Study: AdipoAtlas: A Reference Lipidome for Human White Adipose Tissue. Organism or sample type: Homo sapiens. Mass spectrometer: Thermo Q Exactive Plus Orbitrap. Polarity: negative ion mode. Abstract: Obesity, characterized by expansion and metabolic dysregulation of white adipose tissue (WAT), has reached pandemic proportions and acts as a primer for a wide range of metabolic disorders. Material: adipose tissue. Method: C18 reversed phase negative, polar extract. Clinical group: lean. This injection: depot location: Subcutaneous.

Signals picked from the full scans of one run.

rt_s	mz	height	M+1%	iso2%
321	543.162	3.7e4	-	-
322	207.836	5.8e4	-	-
324	125.873	7.3e4	-	-
325	206.972	8.0e5	-	-
325	215.868	1.3e5	-	-
325	127.870	4.6e4	-	-
326	288.936	9.8e4	21	20
326	205.839	6.1e4	-	-
327	232.764	7.0e4	-	-
329	271.228	1.2e5	18	-
329	170.833	6.7e4	-	-
330	337.205	4.2e5	17	-
330	405.193	5.9e4	-	-
333	328.098	5.8e4	-	-
337	362.247	9.2e4	22	-
337	388.252	8.8e4	24	-
338	372.275	5.2e5	20	-
339	269.212	5.0e4	-	-
341	230.766	6.6e4	-	-
341	650.868	5.8e4	-	-
342	387.156	8.4e4	-	-
342	134.894	4.1e4	-	-
342	520.849	4.0e4	-	-
342	374.327	3.6e4	-	-
342	288.936	1.0e5	-	-
342	234.761	5.3e4	-	-
343	598.854	3.9e4	-	-
344	294.953	1.7e5	-	-
344	442.894	6.4e4	-	-
344	416.374	1.9e5	26	-
349	435.176	4.1e4	-	-
350	299.259	1.1e5	26	-
350	299.201	8.5e4	-	-
351	388.343	5.6e5	21	3
351	608.318	1.3e5	31	-
351	590.346	1.1e5	29	-
351	367.189	6.2e4	-	-
352	676.305	6.1e4	29	-
355	509.288	8.2e4	33	-
357	381.231	2.4e5	20	-
359	167.836	7.2e4	-	-
361	288.936	1.0e5	-	-
363	271.228	1.3e5	-	-
363	243.953	4.3e4	-	-
365	255.233	7.5e4	19	-
365	588.897	5.1e4	-	-
366	492.354	5.8e4	-	-
366	386.197	3.8e4	-	-
371	573.390	8.5e5	30	5
371	425.258	1.4e5	23	-
371	567.349	1.2e5	-	-
371	641.377	1.2e5	28	-
371	572.384	5.8e4	-	-
371	634.333	5.4e4	35	-
371	709.365	4.7e4	41	-
372	566.346	4.3e5	-	-
372	360.275	5.3e4	-	-
374	474.285	5.5e4	-	-
376	676.305	2.8e5	28	-
376	473.282	1.7e5	-	-
376	221.024	9.4e4	-	-
376	670.288	8.2e4	-	-
376	738.276	7.5e4	29	-
376	598.289	7.2e4	-	-
376	806.263	5.0e4	40	-
376	485.338	4.8e4	33	-
377	530.301	1.1e5	31	-
378	480.309	8.4e4	-	-
378	469.283	7.2e4	-	-
378	592.292	4.0e4	-	-
379	269.212	8.2e4	24	-
381	374.291	8.3e5	22	2
381	608.318	6.2e5	30	6
381	364.262	1.5e5	19	29
381	744.293	1.1e5	36	-
381	281.248	7.7e4	-	-
381	666.276	5.6e4	-	-
381	557.320	4.2e4	-	-
381	513.310	4.0e4	-	-
381	134.865	7.8e5	-	-
382	812.280	5.6e4	-	-
383	687.411	6.3e4	-	-
383	470.348	5.7e4	28	-
384	452.278	5.1e4	28	-
385	391.225	4.5e4	-	-
392	206.972	8.7e5	-	-
392	513.368	4.6e4	-	-
394	321.210	2.2e5	20	-
394	703.348	5.8e4	-	-
394	576.398	3.7e4	-	-
395	709.365	1.8e5	32	-
395	771.335	4.8e4	40	-
395	845.339	3.7e4	-	-
396	641.377	4.8e5	29	-
396	572.384	2.7e5	-	-
396	702.321	1.1e5	27	-
396	563.361	8.2e4	-	-
396	777.352	8.1e4	41	-
396	631.349	5.3e4	29	-
396	699.336	3.7e4	-	-
396	634.333	2.2e5	36	-
396	372.275	1.0e5	20	-
396	839.322	3.7e4	34	-
397	770.308	4.4e4	46	-
397	556.317	4.4e4	-	-
401	553.325	3.6e4	-	-
401	485.337	2.3e5	32	-
402	478.293	1.2e5	26	-
402	376.262	8.3e4	20	-
402	134.865	8.3e5	-	-
403	178.978	9.5e5	-	-
403	386.291	4.3e5	-	-
405	387.294	9.0e4	-	-
407	178.978	9.2e5	-	-
408	257.212	4.7e4	-	-
409	168.836	4.2e4	-	-
410	134.865	7.7e5	-	-
413	134.865	7.8e5	-	-
417	288.936	1.2e5	-	-
418	207.836	3.9e4	-	-
418	271.228	1.1e5	16	-
418	417.286	4.7e4	-	-
421	301.217	9.7e4	-	-
421	327.244	4.9e4	-	-
421	373.259	4.4e4	-	-
423	387.156	4.1e4	-	-
424	370.130	6.0e4	-	-
424	299.259	3.7e4	-	-
425	170.833	6.1e4	-	-
425	524.335	2.4e5	28	-
427	285.207	6.1e4	-	-
428	172.958	5.3e4	-	-
432	436.283	1.1e5	24	-
434	178.978	7.7e5	-	-
435	303.244	4.4e4	-	-
436	653.406	2.2e5	44	-
437	277.217	5.3e4	-	-
439	526.351	9.8e4	26	-
439	395.908	5.2e4	-	-
442	297.243	5.4e4	28	-
442	447.909	3.7e4	35	-
443	550.351	6.2e4	-	-
443	718.855	4.3e4	-	-
443	465.301	3.8e4	36	-
445	377.236	4.3e4	-	-
446	655.421	9.5e5	42	10
446	701.427	2.2e5	51	12
446	288.936	1.2e5	15	-
446	718.417	5.2e4	-	-
446	506.861	3.7e4	-	-
446	691.398	1.9e5	51	29
446	462.299	5.7e4	-	-
448	388.307	5.1e4	-	-
449	191.946	1.2e5	-	-
450	339.233	4.3e4	25	-
450	365.236	3.7e4	-	-
451	598.854	4.8e4	-	-
451	364.938	4.1e4	-	-
451	554.346	4.2e4	-	-
452	134.865	8.5e5	-	-
452	583.256	1.0e5	36	-
452	644.851	7.3e4	-	-
452	530.867	6.9e4	-	-
453	226.963	7.9e4	-	-
453	552.367	5.5e4	-	-
453	504.864	7.9e4	-	-
453	572.851	6.4e4	-	-
454	440.889	2.0e5	-	-
454	576.863	1.2e5	10	-
454	650.868	8.1e4	-	-
454	370.886	6.0e4	-	-
454	356.924	5.5e4	-	-
454	344.280	4.8e4	-	-
454	520.849	4.7e4	-	-
454	582.880	1.7e5	-	-
454	352.912	5.7e4	-	-
454	712.838	4.5e4	-	-
455	304.914	2.4e5	-	-
455	436.877	1.1e5	-	-
455	216.937	6.5e4	-	-
455	492.898	5.5e4	-	-
455	243.953	4.7e4	-	-
455	498.915	4.4e4	-	-
455	598.896	4.2e4	-	-
456	372.901	1.4e5	9	-
456	284.924	4.0e4	-	-
456	134.865	8.6e5	-	-
456	560.886	4.3e4	-	-
457	508.876	1.6e5	-	-
457	299.259	6.2e4	-	-
458	536.884	4.9e4	-	-
458	401.925	4.0e4	-	-
461	265.950	4.9e4	-	-
462	164.927	3.0e5	-	-
462	430.928	7.2e4	-	-
462	297.243	6.8e4	-	-
463	134.865	8.2e5	-	-
466	356.129	8.6e4	-	-
466	134.865	8.8e5	-	-
466	361.181	4.8e4	-	-
